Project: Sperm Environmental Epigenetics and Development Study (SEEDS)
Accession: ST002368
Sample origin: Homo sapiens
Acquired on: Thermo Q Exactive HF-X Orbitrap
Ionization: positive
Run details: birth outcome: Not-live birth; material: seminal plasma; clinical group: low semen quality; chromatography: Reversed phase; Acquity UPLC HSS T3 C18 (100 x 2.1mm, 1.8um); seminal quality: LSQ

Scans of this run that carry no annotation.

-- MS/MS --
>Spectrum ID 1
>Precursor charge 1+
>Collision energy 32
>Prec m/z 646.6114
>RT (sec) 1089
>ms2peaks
[646.611,100]
[466.229,2]
[302.813,2]
[60.081,2]
[90.044,2]

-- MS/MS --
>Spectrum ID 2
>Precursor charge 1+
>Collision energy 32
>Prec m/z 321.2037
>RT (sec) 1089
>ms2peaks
[321.208,100]
[306.940,67]
[206.889,65]
[222.882,59]
[204.873,43]
[188.879,30]
[220.872,26]
[221.886,17]
[218.887,15]
[288.934,14]

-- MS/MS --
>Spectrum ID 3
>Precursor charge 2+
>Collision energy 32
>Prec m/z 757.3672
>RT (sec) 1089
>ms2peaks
[184.073,100]
[598.893,57]
[612.896,35]
[146.982,23]
[596.896,22]
[594.891,21]
[439.915,20]
[185.076,18]
[916.841,15]
[584.906,14]

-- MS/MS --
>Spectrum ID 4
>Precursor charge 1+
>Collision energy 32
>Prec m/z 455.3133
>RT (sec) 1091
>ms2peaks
[302.774,100]
[411.871,68]
[441.913,64]
[104.975,58]

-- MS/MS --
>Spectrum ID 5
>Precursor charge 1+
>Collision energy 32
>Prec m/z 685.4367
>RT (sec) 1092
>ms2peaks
[685.434,100]
[184.073,7]
[90.977,4]
[447.178,3]
[216.231,3]
[302.805,2]
[622.884,2]

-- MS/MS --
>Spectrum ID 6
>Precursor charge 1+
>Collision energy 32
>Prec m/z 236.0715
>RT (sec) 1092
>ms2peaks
[107.962,100]
[174.006,80]
[176.022,38]
[125.972,37]
[51.940,20]
[106.964,17]
[127.968,17]
[175.997,16]
[83.930,16]
[207.967,15]

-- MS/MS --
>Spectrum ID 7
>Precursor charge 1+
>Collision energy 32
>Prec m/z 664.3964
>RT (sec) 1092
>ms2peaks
[495.271,100]
[664.402,84]
[496.262,75]
[439.203,62]
[327.079,61]
[383.141,57]
[551.330,46]
[552.330,33]
[440.210,32]
[608.381,31]

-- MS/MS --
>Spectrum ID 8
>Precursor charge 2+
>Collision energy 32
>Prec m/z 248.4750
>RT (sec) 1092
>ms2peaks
[227.453,100]
[159.065,85]
[188.023,81]
[147.992,51]
[236.457,48]
[227.952,46]
[189.007,45]
[220.445,45]
[146.975,42]
[234.030,41]

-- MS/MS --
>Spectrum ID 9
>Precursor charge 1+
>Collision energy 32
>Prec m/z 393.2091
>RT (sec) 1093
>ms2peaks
[393.208,100]
[149.059,3]
[97.028,2]
[57.070,2]
[266.977,2]
[349.405,2]
[179.898,1]

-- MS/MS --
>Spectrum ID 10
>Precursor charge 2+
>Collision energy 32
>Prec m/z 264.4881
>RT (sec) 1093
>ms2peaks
[227.451,100]
[82.065,93]
[234.459,52]
[236.456,45]
[227.952,33]
[220.443,21]
[96.081,21]
[243.465,20]
[146.975,18]
[234.959,17]

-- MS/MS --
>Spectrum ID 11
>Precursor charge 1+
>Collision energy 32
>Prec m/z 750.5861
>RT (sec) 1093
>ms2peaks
[750.586,100]
[184.074,2]
[203.053,1]
[588.528,1]
[570.514,1]
[185.042,1]

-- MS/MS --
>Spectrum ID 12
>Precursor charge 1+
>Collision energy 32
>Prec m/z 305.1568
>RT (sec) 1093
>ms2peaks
[305.158,100]
[220.884,59]
[218.868,48]
[202.873,42]
[219.875,18]
[201.865,18]
[290.963,17]
[67.935,16]
[203.879,13]
[51.940,8]
